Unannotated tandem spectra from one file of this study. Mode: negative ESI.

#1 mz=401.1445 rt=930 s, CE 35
383.065	999
384.055	150

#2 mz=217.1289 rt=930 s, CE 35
155.122	999
171.119	174
199.117	161
137.110	90
156.126	61

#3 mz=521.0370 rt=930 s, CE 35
423.068	999
424.071	166
452.882	101
412.968	78
441.069	74
187.007	64
351.869	58
475.030	56
452.802	50
452.937	50

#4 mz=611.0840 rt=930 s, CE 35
423.068	999
187.007	497
424.071	159
503.026	130
416.865	51

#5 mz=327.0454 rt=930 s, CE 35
268.026	999
233.064	633
179.087	348
247.082	272
283.051	223
205.066	211
187.054	190
271.050	162
164.062	94
219.083	92

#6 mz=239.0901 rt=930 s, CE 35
193.084	999
194.088	77
221.079	60
211.095	47

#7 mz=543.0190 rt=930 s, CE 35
423.068	999
424.071	171
497.097	62
366.155	62
187.007	59
445.181	48

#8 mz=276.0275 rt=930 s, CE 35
196.056	999

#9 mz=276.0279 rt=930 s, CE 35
196.008	999

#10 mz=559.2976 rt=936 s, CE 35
515.270	999
281.160	880
559.297	713
237.134	644
471.244	563
193.108	484
369.213	423
497.260	254
325.186	230
457.265	208

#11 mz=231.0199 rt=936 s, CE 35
150.971	999
152.043	96

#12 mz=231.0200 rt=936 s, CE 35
150.922	999
151.969	92
